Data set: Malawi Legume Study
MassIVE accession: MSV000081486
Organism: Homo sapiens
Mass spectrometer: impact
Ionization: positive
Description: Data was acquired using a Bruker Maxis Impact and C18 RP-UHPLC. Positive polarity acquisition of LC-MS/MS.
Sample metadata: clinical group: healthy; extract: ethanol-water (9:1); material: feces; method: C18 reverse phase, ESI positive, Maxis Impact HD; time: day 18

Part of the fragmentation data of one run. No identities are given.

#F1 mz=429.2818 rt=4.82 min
WEAK [below 25%]: 83.0846 102.0672 124.1169 173.0124 194.9827 214.9427 224.9415 231.9921 238.1476 250.9332 261.0529 287.1902 307.1669 323.1998 325.0413 356.0235 364.2375 369.1865 387.2406 410.1194 422.7937 | STRONG [above 25% of base peak]: 429.2807

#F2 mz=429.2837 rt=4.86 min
WEAK [below 25%]: 124.9948 133.1058 145.0516 154.0166 161.0130 173.1367 188.0373 188.9075 197.0231 247.1158 257.2191 275.1527 285.2513 317.1410 370.0125 373.2731 387.2379 391.1428 392.0342 409.0085 427.2570 | STRONG [above 25% of base peak]: 429.2784

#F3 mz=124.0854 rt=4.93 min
WEAK [below 25%]: 83.0596 84.9598 | STRONG [above 25% of base peak]: 124.0862

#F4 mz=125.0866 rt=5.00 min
WEAK [below 25%]: 84.0421 | STRONG [above 25% of base peak]: 84.9604 102.9696 108.0375 125.0888

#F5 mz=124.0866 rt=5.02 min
WEAK [below 25%]: 84.0466 105.0325 | STRONG [above 25% of base peak]: 124.0850

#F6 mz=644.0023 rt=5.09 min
WEAK [below 25%]: 148.9279 157.0869 206.9998 235.1067 260.1864 260.8801 321.1327 336.1197 339.1929 362.2708 381.0439 389.4375 459.3738 492.9772 518.2458 595.1326 602.0323 602.0922 637.1355 641.0040 641.5041 | STRONG [above 25% of base peak]: 644.0048

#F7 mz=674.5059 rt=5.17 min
WEAK [below 25%]: 136.9281 145.0190 161.1342 233.1684 233.9455 261.0012 291.1462 314.0524 347.8662 396.9059 411.4657 430.8496 468.2942 476.7739 488.4806 571.1807 651.5177 667.0583 | STRONG [above 25% of base peak]: 117.0914 220.0282 657.4861 674.5126

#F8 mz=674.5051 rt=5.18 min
WEAK [below 25%]: 83.0848 117.0890 175.0194 176.9743 182.1245 231.1071 233.1819 252.9044 343.1388 389.1817 431.2427 512.8021 550.0374 555.1428 559.8413 600.4416 609.9830 648.6304 657.4850 | STRONG [above 25% of base peak]: 175.1336 184.0741 674.5027

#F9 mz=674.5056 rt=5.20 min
WEAK [below 25%]: 99.0775 133.0878 233.1749 286.0655 291.1823 301.1942 304.0550 321.9742 428.8828 525.3959 658.4873 672.0760 672.4329 672.8069 | STRONG [above 25% of base peak]: 117.0894 175.1306 184.0736 220.0358 304.0804 623.6773 657.4750 674.5023

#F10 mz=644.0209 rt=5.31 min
WEAK [below 25%]: 108.0564 137.1319 168.0999 181.0813 213.1056 228.9880 288.1479 297.2489 315.2445 317.0637 345.8904 384.8286 397.1500 437.2607 481.2360 535.2915 568.3052 602.0234 625.1889 641.0018 641.4923 | STRONG [above 25% of base peak]: 644.0115

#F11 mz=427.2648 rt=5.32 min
WEAK [below 25%]: 96.0888 98.9822 121.0273 135.1164 140.0693 168.0547 198.0582 215.0160 233.0418 254.2435 273.7825 277.0809 302.0154 314.1518 326.2460 357.2298 383.8841 387.2311 408.2413 425.1659 | STRONG [above 25% of base peak]: 285.2409 286.2460

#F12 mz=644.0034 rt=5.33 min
WEAK [below 25%]: 111.0748 122.0638 133.0841 141.1626 147.1185 163.0666 168.0405 172.9483 203.1804 274.0612 333.2042 337.1165 365.1375 387.8882 438.8710 451.2033 555.9846 582.0205 640.9980 641.2845 641.8358 | STRONG [above 25% of base peak]: 644.0121

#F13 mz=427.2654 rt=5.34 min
WEAK [below 25%]: 124.0141 146.0538 182.1077 205.1100 216.0661 232.9691 255.2529 285.1232 286.2423 299.1922 303.0529 315.0608 360.9881 375.1955 382.4680 383.1354 392.2879 405.9765 407.1143 408.2491 424.3912 | STRONG [above 25% of base peak]: 285.2418

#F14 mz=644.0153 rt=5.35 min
WEAK [below 25%]: 84.0810 120.0831 121.1015 140.0714 162.0703 249.0260 252.9736 289.9575 297.2422 317.0615 412.9724 424.9075 428.9706 437.2254 522.9628 534.2592 542.1608 568.4976 641.0818 641.4781 642.4084 | STRONG [above 25% of base peak]: 644.0107

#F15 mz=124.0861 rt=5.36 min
WEAK [below 25%]: 83.0634 84.0445 84.0631 | STRONG [above 25% of base peak]: 124.0850

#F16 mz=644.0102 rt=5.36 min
WEAK [below 25%]: 135.0033 135.0317 138.0519 188.0888 188.1510 203.1751 229.1431 254.9422 274.0901 275.1355 337.0242 484.8908 498.1985 550.1069 555.5018 622.0260 640.9999 641.2944 641.4434 641.9822 642.3686 | STRONG [above 25% of base peak]: 644.0095

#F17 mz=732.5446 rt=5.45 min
STRONG [above 25% of base peak]: 99.0802 117.0875 121.1000 175.1349 191.0454 233.1715 291.2170 382.9430 439.0593 471.0539 487.3166 523.8604 580.1881 591.5231 643.7148 644.0796 648.3185 677.0903 693.3239 707.0208 715.5336 716.5183

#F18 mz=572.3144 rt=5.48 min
WEAK [below 25%]: 85.0993 120.9646 140.0015 140.0673 153.0935 159.0822 176.0946 234.0480 289.0166 294.0609 337.1185 357.8762 433.1374 473.6976 503.2365 536.2952 555.2968 568.9972 | STRONG [above 25% of base peak]: 158.0818 220.0368 299.2589 518.2872

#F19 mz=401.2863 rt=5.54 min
WEAK [below 25%]: 95.0151 115.0340 115.9577 133.9662 135.1161 140.0453 168.1052 173.0038 177.0924 220.0170 237.1047 245.9454 332.0006 335.9832 336.9931 337.0528 356.9938 361.9760 368.0038 382.0220 399.3063 | STRONG [above 25% of base peak]: 401.2890

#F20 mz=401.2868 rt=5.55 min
WEAK [below 25%]: 98.9879 115.9393 116.0682 154.9584 166.0847 258.9992 299.1724 306.2897 311.9492 317.1624 344.2572 353.1967 358.2018 360.0069 360.1037 367.9988 381.2966 382.0135 395.8165 399.2437 399.3094 | STRONG [above 25% of base peak]: 401.2860

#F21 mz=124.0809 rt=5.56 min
STRONG [above 25% of base peak]: 83.0572 84.9590 107.0571

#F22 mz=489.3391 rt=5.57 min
STRONG [above 25% of base peak]: 80.9470 120.0822 127.0244 130.0368 147.0635 149.1042 178.9445 200.1621 282.1503 311.3134 323.1562 338.8440 395.3390 401.1783 439.4937 445.0302 450.7397 465.5099 484.3788 486.7361 487.2960 487.5509

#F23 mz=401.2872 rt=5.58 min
WEAK [below 25%]: 81.0706 90.9464 95.0584 97.0974 133.9690 197.1303 243.0797 247.9295 253.1495 261.1080 275.9734 277.1769 290.1258 367.0068 368.0190 369.1242 380.1992 382.1739 387.0137 399.2392 399.3074 | STRONG [above 25% of base peak]: 401.2844

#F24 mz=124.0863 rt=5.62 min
WEAK [below 25%]: 84.9568 | STRONG [above 25% of base peak]: 124.0872

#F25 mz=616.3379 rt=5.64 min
STRONG [above 25% of base peak]: 204.9740 212.9158 243.9396 245.9372 246.9201 247.9357 269.9374 274.9341 285.9508 287.9478 289.9430 311.9444 331.9531 373.9680 393.9709 411.9805 413.9774 455.9885 475.9944 477.9897 540.0045 558.0137

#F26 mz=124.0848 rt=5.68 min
WEAK [below 25%]: 75.0107 83.0592 | STRONG [above 25% of base peak]: 124.0861

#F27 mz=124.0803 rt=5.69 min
STRONG [above 25% of base peak]: 84.0547 118.0348 120.9768

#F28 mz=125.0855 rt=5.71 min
STRONG [above 25% of base peak]: 83.0585 84.0536 84.9565 96.0779 107.0600

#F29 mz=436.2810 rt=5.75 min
WEAK [below 25%]: 80.9477 116.9827 119.0878 127.1123 192.0596 209.0297 211.2144 243.1866 248.0113 264.2715 268.2656 282.0748 282.2801 320.1332 331.2269 355.0359 399.1858 403.0482 415.2047 422.2567 436.2817 | STRONG [above 25% of base peak]: 299.2599

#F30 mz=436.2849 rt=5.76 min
WEAK [below 25%]: 83.0808 95.0834 125.1349 125.9662 155.0070 187.0710 197.2123 210.9792 216.0597 260.2139 268.2603 298.0011 299.0648 308.9933 337.2187 388.2341 397.3446 418.2065 422.1826 422.2666 | STRONG [above 25% of base peak]: 299.2563 436.2828

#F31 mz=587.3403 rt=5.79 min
WEAK [below 25%]: 100.0412 132.0119 159.0892 181.0268 220.0337 256.0547 313.2355 314.2795 422.9793 514.2847 534.2928 550.2990 551.3326 568.3239 569.3217 | STRONG [above 25% of base peak]: 140.0700 158.0837 176.0932 313.2732 532.3032 533.3046 587.3399

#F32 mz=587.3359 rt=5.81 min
WEAK [below 25%]: 109.1018 151.0013 177.1835 182.9691 202.0280 239.2468 294.0715 314.2742 464.2160 514.3021 515.2972 557.4843 569.3304 | STRONG [above 25% of base peak]: 140.0682 158.0802 176.0912 220.0356 313.2751 532.3031 533.3129 568.3275 587.3428

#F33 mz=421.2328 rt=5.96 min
WEAK [below 25%]: 122.0332 146.9827 150.0685 155.0441 159.0110 159.0490 164.9928 196.1189 210.9642 270.2754 278.0732 303.9507 305.9537 321.1421 350.2065 352.9372 356.2137 406.2815 411.0809 419.2488 | STRONG [above 25% of base peak]: 252.2706 421.2357

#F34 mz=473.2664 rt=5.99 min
WEAK [below 25%]: 120.9661 132.0890 145.0477 146.0005 149.1342 201.0273 218.0446 239.0388 314.2791 333.6803 337.0016 353.2656 391.2841 416.2240 433.1411 434.2425 455.1212 471.2787 | STRONG [above 25% of base peak]: 195.0016 313.2789 415.2255 433.2291

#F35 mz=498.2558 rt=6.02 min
WEAK [below 25%]: 104.1074 127.0369 135.1769 155.0130 181.0585 197.0203 225.0840 249.1950 254.0106 270.1712 283.1859 313.2780 339.1452 367.2517 455.1941 469.7234 481.3788 496.4028 | STRONG [above 25% of base peak]: 184.0722 437.2026 496.3409 498.2497

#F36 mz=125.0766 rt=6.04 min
STRONG [above 25% of base peak]: 83.0488 83.0604 84.0539 85.0491

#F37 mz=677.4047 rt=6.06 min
WEAK [below 25%]: 83.0457 100.1181 126.0596 179.9775 204.0834 215.1082 230.0954 239.1284 302.1496 338.1506 365.1367 366.1287 395.1560 426.2826 467.2087 477.2274 498.2530 573.3637 613.6146 673.4367 | STRONG [above 25% of base peak]: 184.0715 677.4025

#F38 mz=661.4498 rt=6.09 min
WEAK [below 25%]: 122.0555 147.1304 180.0204 234.1289 237.1048 251.0336 290.9247 295.1715 304.9464 305.0131 313.2587 317.1859 345.0449 433.2050 433.2354 463.2158 467.2093 498.2593 550.2978 585.8804 641.3109 | STRONG [above 25% of base peak]: 661.4465

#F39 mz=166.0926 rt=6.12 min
WEAK [below 25%]: 97.0773 124.0658 148.0769 149.0688 | STRONG [above 25% of base peak]: 124.0859

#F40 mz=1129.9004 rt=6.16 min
WEAK [below 25%]: 149.1309 163.1490 177.1653 191.1775 195.1365 205.1591 209.1530 231.2105 245.2238 249.1822 263.2021 323.2738 341.2839 342.2863 360.2963 361.2995 699.5745 735.5929 753.6036 754.6045 755.6082 | STRONG [above 25% of base peak]: 359.2943

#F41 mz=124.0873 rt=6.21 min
WEAK [below 25%]: 107.0599 | STRONG [above 25% of base peak]: 124.0864

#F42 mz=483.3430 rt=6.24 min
WEAK [below 25%]: 162.1182 261.0254 293.1906 308.2889 309.2932 311.2457 313.2771 337.0696 340.2961 341.3046 438.2876 441.3740 450.2302 462.3076 464.3251 480.1100 480.3001 480.3465 481.2348 | STRONG [above 25% of base peak]: 339.2888 481.3179 483.3444

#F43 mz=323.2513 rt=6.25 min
WEAK [below 25%]: 103.0746 135.1118 139.1082 143.0733 143.1381 160.0824 171.1361 193.1488 195.1740 203.0524 208.1059 220.0155 228.9787 265.2749 281.1173 282.2742 307.1828 307.2827 321.0994 321.1969 | STRONG [above 25% of base peak]: 264.2680 283.2570

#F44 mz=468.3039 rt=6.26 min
WEAK [below 25%]: 76.0732 143.0849 149.0914 149.1373 155.0127 264.2714 271.2655 283.0464 294.3105 300.2576 326.1707 328.2887 329.2947 349.2044 375.2368 403.1990 407.2567 408.2595 450.3078 453.2662 466.3202 | STRONG [above 25% of base peak]: 327.2882

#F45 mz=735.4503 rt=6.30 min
WEAK [below 25%]: 84.0365 86.0960 142.9278 184.0774 207.0988 248.0283 337.2513 361.0864 375.1278 391.0945 433.1904 435.1358 445.2327 496.9751 515.1535 568.1337 593.5444 677.3309 678.2771 689.4396 732.4849 | STRONG [above 25% of base peak]: 735.4500

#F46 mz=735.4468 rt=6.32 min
WEAK [below 25%]: 154.9411 161.0773 180.0237 197.1007 234.0182 295.1467 365.9255 368.0850 391.1851 405.7049 417.0345 526.1512 561.1643 591.5259 658.8162 667.1041 689.4506 690.4519 733.6168 | STRONG [above 25% of base peak]: 184.0742 438.3011 735.4568

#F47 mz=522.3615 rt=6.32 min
WEAK [below 25%]: 86.0980 97.0618 105.1085 122.0338 161.9523 185.0587 242.2871 321.7858 337.2522 339.2988 341.2970 367.3702 373.2054 375.2365 436.1817 448.2387 464.2251 505.2729 507.3661 | STRONG [above 25% of base peak]: 104.1080 184.0723 522.3583

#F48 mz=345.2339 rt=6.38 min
WEAK [below 25%]: 105.0676 125.1024 163.0742 166.1714 169.0323 193.1263 224.0319 242.8859 257.0118 265.1821 266.2856 271.9312 284.2937 290.8801 325.2515 326.2990 327.2224 327.3032 328.2991 329.2811 332.9620 | STRONG [above 25% of base peak]: 345.2370

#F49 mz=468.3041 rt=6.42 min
WEAK [below 25%]: 96.0871 98.9812 154.9375 198.0554 218.9156 249.1591 277.1022 293.2921 294.3135 296.2948 299.2513 311.1434 325.2824 327.6965 329.2983 390.3122 450.2915 466.3311 466.8031 | STRONG [above 25% of base peak]: 327.2879 328.2909 468.3052

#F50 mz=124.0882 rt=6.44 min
WEAK [below 25%]: 83.0577 84.0428 | STRONG [above 25% of base peak]: 124.0870

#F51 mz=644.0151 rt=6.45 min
WEAK [below 25%]: 83.0846 164.1178 181.0983 235.1683 246.9562 263.0559 274.0674 281.0432 294.2392 299.2725 302.1835 310.2431 317.0429 341.3012 368.1127 456.3266 465.2321 498.2631 596.2512 642.1996 642.2928 | STRONG [above 25% of base peak]: 644.0059

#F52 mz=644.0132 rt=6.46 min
WEAK [below 25%]: 154.0210 179.0541 195.9712 206.1096 206.9936 213.9896 221.0894 226.9510 238.0288 245.1495 253.1287 275.0725 286.9860 297.1223 310.0680 337.0946 365.1169 452.2296 498.2527 512.2800 574.3777 | STRONG [above 25% of base peak]: 644.0069

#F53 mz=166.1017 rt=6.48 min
WEAK [below 25%]: 81.0411 84.9581 120.9825 123.0909 125.0588 125.0935 125.9855 144.0084 148.0856 | STRONG [above 25% of base peak]: 124.0871

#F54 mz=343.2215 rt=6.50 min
WEAK [below 25%]: 106.0882 110.1057 126.0224 133.1012 156.0737 165.1219 191.1785 197.0736 201.1064 245.1961 245.2273 266.2780 283.2825 297.2362 302.8114 317.2370 320.7063 332.6939 341.1557 341.2189 | STRONG [above 25% of base peak]: 341.2674 343.2229

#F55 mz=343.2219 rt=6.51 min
WEAK [below 25%]: 87.8960 153.0967 163.0750 179.1047 181.1618 183.9579 188.0305 212.1000 217.0857 228.9680 287.2799 309.1638 323.2530 325.2414 341.1602 341.2249 | STRONG [above 25% of base peak]: 341.2603 343.2206

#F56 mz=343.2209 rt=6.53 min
WEAK [below 25%]: 137.0874 148.0865 163.0784 174.9714 177.0217 189.1272 197.0796 208.0443 223.1239 259.0567 278.9001 281.1763 282.1573 299.2527 323.2505 324.2589 326.2747 | STRONG [above 25% of base peak]: 341.2600 343.2220

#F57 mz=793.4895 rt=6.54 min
WEAK [below 25%]: 82.9465 87.0436 126.0556 128.9531 159.0431 204.0942 311.2055 337.1032 366.1462 437.1994 438.1931 491.2850 492.3401 560.7587 656.9749 668.9987 748.4867 789.5658 790.4764 790.5381 791.6011 | STRONG [above 25% of base peak]: 793.4912

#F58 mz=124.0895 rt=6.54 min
WEAK [below 25%]: 83.0594 84.0405 | STRONG [above 25% of base peak]: 124.0866

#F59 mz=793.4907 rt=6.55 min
WEAK [below 25%]: 87.0454 115.0739 140.0644 141.9925 168.0710 184.0634 204.0713 225.1224 284.2927 348.1175 366.1339 481.3391 539.5410 567.1397 667.3295 678.4651 686.9893 689.4580 747.4884 748.5017 791.5853 | STRONG [above 25% of base peak]: 793.4920

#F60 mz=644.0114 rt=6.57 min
WEAK [below 25%]: 128.9542 154.9790 173.0154 182.9147 220.0464 238.0458 294.2685 300.9793 313.2853 315.9627 331.2717 354.9807 381.2687 463.0249 487.1743 567.1258 582.1827 587.3323 626.3569 640.3270 642.2193 | STRONG [above 25% of base peak]: 644.0110

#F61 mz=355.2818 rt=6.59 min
WEAK [below 25%]: 95.0830 99.0622 111.0617 120.9625 124.0884 133.1038 135.0330 161.1307 165.0887 195.1362 203.1781 215.1866 229.2008 230.1373 247.1669 265.1884 309.1535 326.1570 332.3086 338.3101 338.3402 | STRONG [above 25% of base peak]: 355.2791

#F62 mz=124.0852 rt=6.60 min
WEAK [below 25%]: 83.0600 84.0420 | STRONG [above 25% of base peak]: 124.0862

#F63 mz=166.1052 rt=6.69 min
WEAK [below 25%]: 83.0593 107.0603 125.0802 126.0664 148.0904 149.0703 162.0078 | STRONG [above 25% of base peak]: 124.0864
